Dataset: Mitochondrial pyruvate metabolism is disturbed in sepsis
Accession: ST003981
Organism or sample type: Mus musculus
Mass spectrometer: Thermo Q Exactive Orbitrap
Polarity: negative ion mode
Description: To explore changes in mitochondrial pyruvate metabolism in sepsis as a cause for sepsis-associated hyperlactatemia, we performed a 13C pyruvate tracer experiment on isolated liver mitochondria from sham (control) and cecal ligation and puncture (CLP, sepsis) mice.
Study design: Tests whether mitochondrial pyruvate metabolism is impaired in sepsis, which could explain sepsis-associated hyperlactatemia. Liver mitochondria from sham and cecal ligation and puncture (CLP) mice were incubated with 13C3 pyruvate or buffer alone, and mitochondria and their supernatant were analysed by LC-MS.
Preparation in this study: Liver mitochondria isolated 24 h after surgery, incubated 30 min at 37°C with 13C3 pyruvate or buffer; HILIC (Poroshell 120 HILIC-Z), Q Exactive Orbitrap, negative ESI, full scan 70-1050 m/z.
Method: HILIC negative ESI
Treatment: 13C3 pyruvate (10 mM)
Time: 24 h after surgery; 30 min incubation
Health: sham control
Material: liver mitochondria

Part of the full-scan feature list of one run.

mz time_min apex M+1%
134.894 9.63 1.2e6 -
142.051 9.64 7.3e5 -
158.893 9.64 5.6e5 -
307.073 9.65 6.2e5 -
202.903 9.65 4.7e5 -
235.108 9.66 1.2e6 15
541.306 9.66 6.3e5 -
214.181 9.67 6.7e5 -
101.934 9.67 6.4e5 -
306.067 9.67 4.6e5 -
101.024 9.70 1.0e7 -
138.067 9.70 7.7e6 -
100.933 9.70 5.9e6 -
131.035 9.70 3.4e6 -
169.012 9.70 3.2e6 6
116.921 9.70 2.5e6 7
145.050 9.70 2.4e6 -
99.926 9.70 2.4e6 -
132.923 9.70 2.0e6 -
161.913 9.70 1.4e6 -
131.944 9.70 1.1e6 -
171.030 9.70 1.1e6 -
113.926 9.70 1.0e6 -
160.061 9.70 7.3e5 -
197.006 9.70 7.1e5 -
161.894 9.70 5.7e5 -
166.018 9.70 5.1e5 -
130.944 9.71 8.9e6 -
143.991 9.71 1.2e6 -
171.986 9.71 7.1e5 -
204.903 9.71 7.0e5 -
117.919 9.71 5.4e5 -
110.985 9.71 1.1e7 -
94.980 9.71 4.5e6 -
300.047 9.71 1.4e6 -
432.046 9.72 7.0e5 -
141.015 9.73 7.9e5 -
234.871 9.73 5.5e5 -
172.957 9.74 1.2e6 -
101.024 9.75 9.6e6 -
